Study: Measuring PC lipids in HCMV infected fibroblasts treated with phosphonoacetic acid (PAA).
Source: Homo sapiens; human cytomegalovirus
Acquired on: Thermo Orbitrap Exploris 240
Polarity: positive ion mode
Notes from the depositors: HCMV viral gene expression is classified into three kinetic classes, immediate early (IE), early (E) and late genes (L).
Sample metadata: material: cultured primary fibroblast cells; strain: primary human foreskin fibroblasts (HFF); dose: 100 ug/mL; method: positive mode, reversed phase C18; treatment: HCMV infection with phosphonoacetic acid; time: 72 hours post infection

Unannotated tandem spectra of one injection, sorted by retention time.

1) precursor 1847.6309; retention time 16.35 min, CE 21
	165.4838,7900
	166.7738,6943
	185.0700,7192
	215.5305,6748
	260.8431,6499
	318.4584,6797
	448.5416,10000
	514.1667,7261
	783.7250,7319
	1051.5492,6948
	1283.8649,6787
	1659.3175,8418

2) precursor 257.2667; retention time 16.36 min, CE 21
	99.0583,79
	104.9048,90
	195.0125,305
	196.0055,98
	257.2668,10000

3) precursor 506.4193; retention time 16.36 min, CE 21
	64.9775,4771
	102.1279,8096
	116.1070,10000
	137.0516,4897
	141.0505,4436
	257.9849,5493
	271.2646,4460
	301.9753,4685

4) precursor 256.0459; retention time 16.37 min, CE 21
	88.0756,724
	125.1075,917
	194.0092,6609
	256.0460,10000

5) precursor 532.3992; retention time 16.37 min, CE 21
	60.9777,2544
	81.8679,2430
	84.9703,2773
	118.9442,2318
	142.1227,10000
	316.0045,2457
	365.7208,2637
	411.0585,2861

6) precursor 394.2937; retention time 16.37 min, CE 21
	112.9993,4441
	149.0239,6233
	150.0269,10000
	151.0280,5583
	190.8539,4138
	209.1173,9521
	210.1675,4765
	226.8401,4920
	251.2092,4461
	267.2746,4773
	285.2587,4521
	315.0340,5200
	394.2987,5483

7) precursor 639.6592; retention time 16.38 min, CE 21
	102.1276,10000
	215.9186,1208
	266.1634,1135
	430.0769,1170
	454.7975,1235
	538.5381,2598
	566.5709,2057

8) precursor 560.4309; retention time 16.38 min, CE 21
	63.0481,4041
	123.9626,4336
	149.1429,4502
	158.9642,10000
	161.0596,4722
	170.1538,8164
	209.0887,4656
	244.8237,4822
	504.2534,4304

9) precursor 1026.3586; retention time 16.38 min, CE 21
	108.0684,6982
	143.9839,7275
	289.3623,8037
	385.1440,7710
	638.2919,10000
	668.5054,8003
	849.7457,7734
	997.6083,8140

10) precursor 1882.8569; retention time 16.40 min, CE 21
	166.7477,8530
	278.5016,9531
	308.6852,7837
	340.2865,7471
	470.0757,8643
	1186.9006,8901
	1333.9873,10000

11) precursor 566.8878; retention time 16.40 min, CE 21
	101.8713,2979
	158.9641,10000
	163.1926,3076
	271.9757,3294
	281.2942,4258
	282.2791,5656
	282.2980,5274
	283.2816,6625
	299.3061,6164
	300.3086,6066
	309.3266,3844
	311.3139,8372
	327.3367,3537
	328.3399,6524
	430.9125,5339

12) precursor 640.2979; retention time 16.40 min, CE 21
	82.9744,1355
	102.1277,10000
	136.9714,1350
	147.9945,1438
	154.9170,1331
	160.9174,1387
	174.9224,1329
	185.9103,1432
	252.2354,1417
	312.0075,1498
	383.4298,1366

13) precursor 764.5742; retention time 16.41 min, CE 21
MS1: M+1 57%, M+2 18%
	102.1277,10000
	764.5740,3757

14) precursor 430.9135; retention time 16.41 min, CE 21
	60.0809,1183
	64.9775,1312
	158.9640,10000
	211.9879,419
	430.9142,1450

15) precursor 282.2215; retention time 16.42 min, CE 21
	148.1838,395
	158.9457,411
	218.9348,433
	282.2217,10000

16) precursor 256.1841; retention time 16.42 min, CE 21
	125.1072,59
	157.0792,59
	194.0092,389
	256.1840,10000

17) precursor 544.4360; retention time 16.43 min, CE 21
	81.9128,7964
	102.8493,7462
	167.9931,8555
	214.1342,8527
	224.0202,8917
	285.0966,9090
	296.0032,7402
	328.7226,7509
	346.8541,10000
	359.0261,7856

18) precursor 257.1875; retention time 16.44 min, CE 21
	88.1122,104
	188.9547,93
	195.0129,370
	196.0054,90
	257.1875,10000

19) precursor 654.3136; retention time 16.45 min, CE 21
	85.1088,1521
	88.1121,10000
	129.0064,1479
	172.9968,1293
	201.1812,1411
	317.3741,1664

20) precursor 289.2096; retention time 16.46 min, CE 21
	54.9711,1182
	88.1121,10000
	94.8971,1290
	149.9486,1136
	243.9695,1406
	251.1500,1324
	282.8244,1245

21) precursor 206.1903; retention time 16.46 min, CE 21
	56.9303,369
	124.1295,399
	206.1903,10000

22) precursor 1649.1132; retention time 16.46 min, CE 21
	204.3921,5372
	221.0844,10000
	355.0701,6865
	400.6563,6487
	1226.5990,6905
	1450.2841,5927

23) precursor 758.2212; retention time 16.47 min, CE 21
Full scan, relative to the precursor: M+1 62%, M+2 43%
	149.0448,806
	208.2359,310
	221.0845,921
	225.0428,469
	239.0953,549
	281.0506,1343
	295.1034,331
	299.0614,2029
	341.0187,651
	355.0699,1151
	359.0288,1475
	390.3919,305
	415.0360,1284
	429.0884,1055
	485.7957,372
	503.1081,918
	758.2213,10000

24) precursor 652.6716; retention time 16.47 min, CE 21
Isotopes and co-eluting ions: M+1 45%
	88.1121,10000
	89.0503,759
	138.1320,734
	158.9122,690
	217.0192,746
	219.2443,635
	251.0616,758
	258.2317,783
	322.7246,697
	472.3773,643
	565.5684,1063
	616.5905,693
	618.5251,706
	652.6708,4302

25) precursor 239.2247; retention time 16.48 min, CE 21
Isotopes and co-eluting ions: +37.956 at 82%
	67.0341,597
	89.0597,1024
	102.1277,10000

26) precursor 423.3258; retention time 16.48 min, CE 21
	131.9668,568
	277.8719,637
	304.1035,584
	423.3255,10000

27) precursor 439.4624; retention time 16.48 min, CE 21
	54.0305,7695
	72.0976,8262
	101.8850,7471
	138.8547,8228
	177.9169,10000
	204.0009,8462
	206.8563,8760
	240.1546,7847

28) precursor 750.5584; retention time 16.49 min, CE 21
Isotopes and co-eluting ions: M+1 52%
	88.1120,10000
	750.5580,5801

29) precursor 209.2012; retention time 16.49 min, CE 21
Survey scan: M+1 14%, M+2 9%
	149.0232,396
	209.2010,10000

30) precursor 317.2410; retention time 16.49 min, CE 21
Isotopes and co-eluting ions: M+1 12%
	53.3648,973
	54.6979,1256
	57.6908,950
	58.8538,1069
	69.2265,1008
	72.2110,999
	102.1276,10000
	128.2148,1090
	170.0717,1060
	208.5994,1344

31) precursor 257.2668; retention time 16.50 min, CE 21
	125.8322,92
	195.0130,193
	196.0050,157
	257.2669,10000

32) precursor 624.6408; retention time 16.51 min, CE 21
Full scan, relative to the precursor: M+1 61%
	73.9813,2178
	80.9564,1847
	83.0458,2529
	88.1121,10000
	124.1484,1937
	151.1622,2241
	490.9407,1697
	513.2575,3828
	516.2505,2433
	569.3185,3591

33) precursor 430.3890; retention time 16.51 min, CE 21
	58.9031,418
	59.9468,404
	60.0808,1304
	64.9775,789
	67.0394,460
	94.9676,436
	158.9640,10000
	203.0855,2756
	235.2211,408
	258.7855,475
	328.2419,449
	343.1888,466
	360.0294,654
	430.3876,939

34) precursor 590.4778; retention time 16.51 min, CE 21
	102.1278,10000
	306.1846,1603
	345.2740,1427
	494.5526,1534

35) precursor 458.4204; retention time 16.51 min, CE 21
	54.9099,9858
	88.1121,10000
	173.1509,6396
	177.0628,6934
	283.2925,8706

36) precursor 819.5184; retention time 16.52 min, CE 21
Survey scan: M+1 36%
	142.0748,6885
	156.1749,10000
	424.0363,7256
	543.2888,6777
	813.3027,7178

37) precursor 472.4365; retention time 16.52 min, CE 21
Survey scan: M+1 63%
	102.1277,10000
	106.0658,3765
	337.9821,4028
	417.8405,3975

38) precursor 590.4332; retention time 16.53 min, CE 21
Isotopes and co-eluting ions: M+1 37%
	102.1276,10000
	113.0271,1989
	126.8582,1824
	183.1030,1614
	185.8862,1697
	191.8213,1622
	198.8532,1626
	434.9910,1544
	480.6985,1814
	590.4305,4434

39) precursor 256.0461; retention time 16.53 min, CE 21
	88.0756,745
	125.1073,1187
	194.0092,7621
	256.0461,10000

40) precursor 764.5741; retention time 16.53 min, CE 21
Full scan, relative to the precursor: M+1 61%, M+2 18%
	102.1200,1307
	102.1277,10000
	103.1311,2561
	104.1076,1609
	282.2966,1246
	324.0546,1470
	405.1090,1327
	522.2184,1475
	624.9111,1615
	629.0322,1686

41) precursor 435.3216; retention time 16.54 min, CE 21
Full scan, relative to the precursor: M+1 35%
	50.7929,2935
	60.8157,2664
	66.5609,3521
	74.7159,3333
	138.1621,2859
	257.6112,2896
	435.3251,10000

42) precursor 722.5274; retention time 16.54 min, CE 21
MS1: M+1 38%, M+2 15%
	79.9659,256
	87.9181,266
	143.1842,222
	167.9935,242
	191.2041,239
	194.8979,279
	240.9841,255
	265.1757,225
	495.2660,1147
	551.3284,2343
	607.3911,2668
	608.3926,316
	663.4530,3655
	722.5270,10000

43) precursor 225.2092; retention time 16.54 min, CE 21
	88.1121,1965
	100.1120,8024
	102.1277,10000
	142.9159,740

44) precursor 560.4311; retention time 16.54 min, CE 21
	88.1122,4136
	97.9758,3823
	146.1277,3679
	158.9643,5205
	170.1543,10000
	333.0447,3921
	398.3475,3835

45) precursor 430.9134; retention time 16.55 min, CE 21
	60.0808,1364
	64.9775,1178
	158.9640,10000
	256.7751,425
	311.2941,591
	430.9138,1694

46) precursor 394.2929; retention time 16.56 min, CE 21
	84.9809,3474
	149.0234,4078
	150.0271,4469
	156.9406,3159
	209.1172,10000
	335.2182,2913
	363.0048,3187
	394.2987,5367

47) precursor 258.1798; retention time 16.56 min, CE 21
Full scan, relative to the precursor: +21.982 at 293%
	74.0010,282
	196.0055,571
	258.1789,10000

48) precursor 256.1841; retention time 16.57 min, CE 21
	88.0756,53
	125.1072,74
	157.0792,58
	194.0092,424
	256.1840,10000

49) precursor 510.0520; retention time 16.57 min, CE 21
	70.5529,8926
	71.7296,7598
	102.1277,9292
	103.5947,8691
	109.6201,10000
	157.2656,8613

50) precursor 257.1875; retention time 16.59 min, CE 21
	118.9007,81
	126.1114,88
	194.0099,112
	195.0125,240
	257.1876,10000

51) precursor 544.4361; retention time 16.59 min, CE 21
	96.0070,4506
	158.9640,4518
	163.9588,4262
	227.0836,10000
	297.2600,4482
	325.3041,4200
	527.1243,4812
